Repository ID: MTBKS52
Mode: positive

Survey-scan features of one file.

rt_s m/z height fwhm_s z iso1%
238 130.009 1.7e1 3 - -
239 175.150 6.0e1 3 - -
239 640.256 3.6e1 5 - -
239 147.048 3.5e1 3 - -
239 552.294 3.3e1 3 - -
240 110.017 1.3e1 7 - -
241 111.982 1.5e1 8 - -
241 207.140 6.1e1 2 - -
241 338.059 2.2e1 6 - -
241 112.013 1.4e1 10 - -
242 263.141 2.4e1 4 - -
243 424.120 1.3e1 4 - -
243 272.114 7.0e1 2 - -
244 587.135 6.5e1 4 - -
244 592.602 4.4e1 3 - -
244 618.060 6.7e1 3 - -
244 665.073 5.7e1 3 - -
245 619.068 5.2e1 4 - -
245 566.506 2.8e1 3 - -
245 597.138 1.5e1 3 - -
245 1521.264 4.6e1 3 - -
245 603.107 3.0e1 4 - -
246 1296.201 4.7e1 2 - -
246 478.562 2.9e1 3 - -
246 436.006 3.4e1 3 - -
247 612.176 6.0e1 5 - -
247 470.250 4.8e1 3 - -
247 304.165 2.7e1 4 - -
247 435.011 1.4e1 5 - -
247 701.088 5.6e1 3 - -
248 581.140 4.0e1 3 - -
248 451.003 1.4e1 4 - -
248 448.103 6.6e1 3 - -
249 151.039 3.3e1 3 - -
249 691.314 2.5e1 3 - -
249 958.154 1.6e1 4 - -
250 610.256 5.7e1 8 - -
250 587.132 6.1e1 5 - -
250 664.071 4.7e1 3 - -
250 610.265 3.7e1 4 - -
250 584.101 1.7e1 3 - -
250 186.964 1.7e1 6 - -
251 592.110 6.9e1 3 - -
251 1151.271 3.2e1 3 - -
251 567.643 2.1e1 6 - -
251 659.093 1.9e1 5 - -
251 581.137 2.3e1 5 - -
252 708.047 1.9e1 3 - -
252 331.154 1.3e1 3 - -
253 594.141 2.0e1 3 - -
253 577.151 2.9e1 4 - -
254 634.219 6.3e1 3 - -
254 128.951 3.8e1 7 - -
254 141.958 3.1e1 13 - -
254 330.236 2.8e1 2 - -
255 611.166 7.1e1 5 - -
255 757.213 3.4e1 5 - -
257 594.133 3.4e1 5 - -
257 653.085 1.7e1 4 - -
257 579.172 1.6e1 5 - -
258 633.112 4.1e1 4 - -
258 618.146 2.5e1 4 - -
260 577.150 3.8e1 3 - -
260 787.231 1.7e1 4 - -
261 158.005 3.1e1 6 - -
261 593.144 4.0e1 4 - -
261 186.957 2.7e1 8 - -
262 111.020 3.4e1 17 - -
262 158.000 2.4e1 15 - -
263 542.213 3.1e1 3 - -
263 1182.191 2.3e1 3 - -
264 105.033 6.5e1 3 - -
264 810.106 5.9e1 3 - -
264 783.651 2.9e1 2 - -
264 147.043 2.7e1 5 - -
264 811.114 7.1e1 4 - -
264 755.173 6.1e1 3 - -
264 665.066 2.6e1 3 - -
265 771.206 4.5e1 3 - -
265 207.135 1.4e1 2 - -
265 623.115 3.6e1 2 - -
265 840.130 3.4e1 5 - -
266 841.115 5.9e1 4 - -
266 1573.386 4.8e1 3 - -
266 785.192 3.9e1 3 - -
266 1303.259 3.3e1 3 - -
266 792.330 2.1e1 3 - -
266 840.111 4.2e1 5 - -
266 647.153 4.1e1 3 - -
266 624.674 2.1e1 4 - -
266 421.068 1.9e1 4 - -
267 177.054 1.9e1 5 - -
267 804.092 6.1e1 3 3 86
267 130.007 2.2e1 2 - -
268 578.138 1.6e1 8 - -
268 593.143 3.7e1 8 - -
268 248.974 1.7e1 4 - -
269 737.083 6.0e1 4 - -
269 737.411 3.5e1 4 - -
269 186.952 2.7e1 5 - -
269 155.027 2.2e1 3 - -
269 736.739 5.7e1 4 - -
270 611.162 5.9e1 3 - -
270 536.227 2.7e1 3 - -
271 514.909 1.4e1 4 - -
271 515.141 1.6e1 3 - -
272 332.216 5.6e1 2 - -
272 111.017 3.1e1 4 - -
273 593.153 5.1e1 5 - -
273 130.968 5.1e1 8 - -
273 130.006 1.3e1 6 - -
274 130.966 4.6e1 20 - -
274 627.155 1.7e1 4 - -
274 147.044 3.6e1 2 - -
274 165.055 2.2e1 4 - -
276 788.195 5.4e1 5 - -
276 577.155 5.2e1 9 - -
276 186.956 3.3e1 14 - -
276 102.015 1.7e1 7 - -
276 115.965 1.3e1 21 - -
277 461.766 3.4e1 4 - -
277 515.128 2.4e1 4 - -
277 111.982 1.4e1 7 - -
277 356.227 5.2e1 4 - -
278 370.241 6.0e1 4 - -
278 128.953 5.2e1 58 - -
278 611.158 3.9e1 4 - -
278 158.001 2.9e1 4 - -
278 110.019 1.4e1 8 - -
279 233.080 4.7e1 2 - -
279 369.121 2.0e1 3 - -
280 437.985 1.7e1 4 - -
280 669.168 6.4e1 4 - -
281 625.154 2.3e1 3 - -
282 113.965 6.2e1 71 - -
282 165.054 3.9e1 3 - -
283 287.121 2.8e1 2 - -
283 102.010 1.3e1 5 - -
284 112.016 1.9e1 5 - -
284 159.963 1.7e1 4 - -
285 831.238 4.1e1 2 - -
285 655.185 6.3e1 3 1 37
285 141.959 4.1e1 27 - -
286 699.063 1.9e1 4 - -
286 698.708 1.6e1 4 - -
287 355.116 1.6e1 4 - -
287 596.162 4.3e1 8 - -
287 111.019 3.5e1 23 - -
288 112.013 1.8e1 6 - -
289 111.982 1.8e1 12 - -
289 565.153 1.5e1 3 - -
289 169.979 1.3e1 5 - -
290 503.192 2.4e1 2 - -
290 207.066 5.5e1 3 - -
290 130.967 5.3e1 41 - -
290 679.091 2.6e1 4 - -
290 158.002 2.5e1 13 - -
291 428.067 3.2e1 3 - -
291 678.091 2.9e1 4 - -
291 805.735 2.1e1 4 - -
291 429.076 1.8e1 2 - -
291 854.125 5.5e1 3 - -
291 815.184 3.2e1 4 - -
291 828.144 2.7e1 2 - -
291 624.272 2.4e1 4 - -
291 839.149 2.3e1 4 - -
291 115.964 1.3e1 3 - -
292 1624.355 2.7e1 3 - -
292 165.054 2.5e1 3 - -
292 147.042 5.9e1 4 - -
292 1595.345 4.9e1 3 - -
292 1512.409 2.7e1 3 - -
292 813.168 2.6e1 4 - -
292 1626.341 2.3e1 3 - -
292 211.126 1.9e1 7 - -
293 795.118 5.8e1 4 - -
293 1565.318 4.7e1 4 - -
293 1263.327 4.2e1 2 - -
293 1541.415 3.9e1 4 1 105
293 798.157 3.9e1 3 - -
293 1564.334 3.6e1 3 - -
293 195.066 3.3e1 5 - -
293 1233.314 2.4e1 3 - -
293 1534.330 1.7e1 2 - -
293 1594.313 5.3e1 4 - -
293 794.145 5.2e1 5 - -
293 827.138 3.3e1 3 - -
293 648.073 3.1e1 3 - -
293 914.129 1.4e1 3 - -
294 793.180 5.6e1 3 - -
294 649.076 4.2e1 4 - -
294 786.183 2.0e1 3 - -
295 510.138 2.5e1 4 - -
296 463.113 5.1e1 5 - -
296 641.176 2.6e1 4 - -
296 175.149 6.6e1 3 - -
296 852.244 1.7e1 3 - -
297 401.153 2.9e1 4 - -
298 579.160 4.4e1 5 - -
298 225.075 2.9e1 4 - -
298 582.151 1.4e1 4 - -
298 111.018 4.1e1 13 - -
298 112.012 1.8e1 5 - -
299 182.193 6.0e1 3 - -
299 331.156 4.1e1 3 - -
299 186.961 3.0e1 6 - -
299 110.019 1.7e1 14 - -
299 347.075 6.6e1 3 - -
299 495.134 3.9e1 4 1 28
299 141.958 3.5e1 4 - -
299 624.269 3.4e1 3 - -
300 177.057 2.2e1 4 - -
301 158.001 2.6e1 8 - -
301 569.307 6.6e1 3 - -
301 649.253 3.7e1 3 - -
301 594.275 2.9e1 6 - -
301 773.209 1.8e1 5 - -
301 112.964 1.3e1 3 - -
302 510.235 5.6e1 4 - -
302 569.816 4.1e1 3 - -
302 493.130 3.6e1 4 - -
303 565.145 2.4e1 8 - -
303 677.148 1.4e1 3 - -
303 130.010 1.3e1 8 - -
304 596.287 2.4e1 2 - -
304 350.285 1.5e1 3 - -
304 111.019 4.5e1 17 - -
304 141.959 4.1e1 11 - -
304 589.197 3.9e1 3 - -
304 331.080 3.6e1 4 - -
305 128.950 4.3e1 11 - -
306 509.131 3.8e1 5 - -
306 115.968 1.3e1 9 - -
306 112.014 2.0e1 5 - -
307 177.054 3.6e1 4 - -
307 171.996 1.7e1 6 - -
307 145.930 1.5e1 6 - -
308 424.117 3.3e1 4 - -
308 130.006 1.7e1 6 - -
309 133.101 4.9e1 3 - -
309 393.202 4.1e1 4 - -
309 351.070 3.8e1 4 - -
310 787.200 4.7e1 3 - -
310 788.194 3.2e1 4 1 35
310 551.182 2.7e1 5 - -
310 594.274 3.1e1 6 - -
310 112.018 2.0e1 4 - -
311 588.323 5.6e1 3 - -
311 111.983 1.6e1 6 - -
312 336.183 4.1e1 4 - -
312 583.156 1.4e1 4 - -
312 433.257 1.7e1 3 - -
313 520.188 6.3e1 4 - -
313 477.280 4.9e1 3 - -
313 341.138 3.1e1 4 - -
313 186.957 3.4e1 10 - -
314 209.157 5.2e1 5 - -
314 327.126 4.5e1 2 - -
314 433.115 3.5e1 4 - -
314 509.136 2.1e1 4 - -
314 743.243 2.5e1 3 - -
315 452.012 2.5e1 4 - -
316 891.167 4.4e1 3 - -
316 892.183 2.6e1 2 - -
317 113.961 3.3e1 4 - -
317 401.164 3.3e1 7 - -
318 186.960 3.3e1 5 - -
318 593.043 2.0e1 3 - -
319 592.053 5.4e1 3 - -
319 522.242 4.4e1 6 - -
319 633.071 3.5e1 3 - -
319 1009.200 3.4e1 2 - -
319 689.201 2.9e1 2 - -
319 1007.235 2.3e1 3 - -
319 899.124 1.7e1 3 - -
319 605.074 1.5e1 3 - -
319 525.118 5.5e1 3 - -
319 1101.325 1.7e1 4 - -
319 452.004 1.5e1 6 - -
319 130.010 1.3e1 5 - -
320 861.163 2.2e1 3 - -
321 845.204 6.5e1 3 - -
322 351.065 6.3e1 4 - -
322 195.137 5.9e1 5 - -
323 196.137 1.6e1 3 - -
324 835.255 5.8e1 3 - -
324 836.235 2.7e1 4 - -
324 815.199 2.6e1 2 - -
324 520.229 2.4e1 9 - -
325 111.982 2.3e1 11 - -
325 102.011 1.5e1 3 - -
326 130.969 5.2e1 13 - -
327 381.119 1.3e1 4 - -
327 141.959 4.9e1 14 - -
327 115.969 1.7e1 5 - -
328 158.002 3.0e1 10 - -
328 169.976 1.3e1 7 - -
329 175.151 4.3e1 4 - -
329 186.959 4.2e1 20 - -
329 685.178 2.6e1 4 - -
330 741.203 2.7e1 2 - -
331 771.216 4.7e1 5 - -
332 963.279 4.1e1 3 - -
332 671.196 6.0e1 2 - -
332 113.967 5.4e1 4 - -
332 714.199 3.9e1 4 - -
332 711.199 2.9e1 2 - -
332 102.016 1.6e1 4 - -
333 112.017 2.5e1 14 - -
334 715.180 4.3e1 5 - -
334 802.228 3.6e1 5 - -
334 835.254 5.1e1 3 - -
334 154.998 1.4e1 3 - -
335 635.276 1.4e1 3 - -
335 130.966 6.1e1 9 - -
336 115.963 1.7e1 7 - -
336 110.019 1.6e1 8 - -
337 145.932 1.3e1 4 - -
338 743.205 1.3e1 4 - -
339 519.259 3.3e1 3 - -
339 102.013 1.3e1 9 - -
340 454.252 2.5e1 5 - -
340 771.241 4.6e1 3 - -
340 804.242 3.1e1 4 - -
340 766.286 2.5e1 3 - -
341 158.003 3.2e1 7 - -
342 110.018 2.1e1 19 - -
343 423.183 3.7e1 3 - -
343 788.101 1.4e1 2 - -
343 515.248 2.9e1 3 - -
343 112.018 2.4e1 5 - -
343 768.301 2.2e1 3 - -
344 493.133 4.7e1 4 - -
344 130.008 1.9e1 27 - -
345 112.960 1.4e1 9 - -
346 128.952 5.2e1 27 - -
346 186.956 3.8e1 16 - -
346 115.963 1.4e1 8 - -
347 169.974 2.0e1 6 - -
347 492.127 1.6e1 3 - -
347 102.013 1.5e1 4 - -
348 330.075 2.8e1 5 - -
348 595.292 2.1e1 2 - -
349 1486.943 1.7e1 5 - -
350 158.003 2.6e1 5 - -
350 111.984 2.0e1 22 - -
350 407.166 3.0e1 3 - -
351 112.013 2.7e1 6 - -
351 219.101 4.9e1 2 - -
353 141.960 4.9e1 32 - -
353 226.070 1.9e1 3 - -
353 1049.632 1.3e1 5 - -
354 343.214 2.4e1 3 - -
355 775.200 3.1e1 3 - -
355 171.148 1.8e1 4 - -
355 1209.194 1.7e1 5 - -
356 121.028 2.8e1 4 - -
356 139.041 5.9e1 4 - -
356 689.202 4.6e1 5 - -
357 527.147 3.4e1 2 - -
357 311.124 1.7e1 3 - -
357 1314.601 1.4e1 4 - -
357 114.971 1.3e1 16 - -
358 112.016 2.8e1 19 - -
359 186.957 4.6e1 7 - -
359 741.212 1.5e1 4 - -
360 111.984 1.7e1 3 - -
360 171.990 1.3e1 9 - -
361 211.129 2.2e1 5 - -
361 130.008 1.6e1 7 - -
362 673.250 2.8e1 3 - -
363 128.952 5.7e1 22 - -
363 469.110 6.6e1 5 - -
363 631.162 5.9e1 4 - -
363 102.009 1.4e1 5 - -
364 775.197 4.7e1 3 - -
364 100.510 1.6e1 10 - -
365 353.085 3.4e1 3 - -
366 154.989 2.0e1 5 - -
366 527.157 3.6e1 5 - -
367 671.194 4.1e1 4 - -
367 115.966 1.5e1 13 - -
368 629.131 5.6e1 4 - -
368 711.187 1.5e1 5 - -
369 113.966 6.4e1 9 - -
369 169.977 1.9e1 13 - -
369 630.143 1.8e1 2 - -
369 186.957 4.5e1 15 - -
369 509.132 1.3e1 4 - -
370 130.965 6.5e1 9 - -
371 141.957 4.8e1 7 - -
371 110.019 1.9e1 3 - -
372 158.003 2.8e1 14 - -
375 154.992 1.3e1 3 - -
375 145.929 1.3e1 7 - -
376 1048.312 1.5e1 3 - -
376 102.015 1.4e1 5 - -
378 331.081 3.0e1 2 - -
378 527.141 1.4e1 3 - -
379 806.323 3.4e1 4 - -
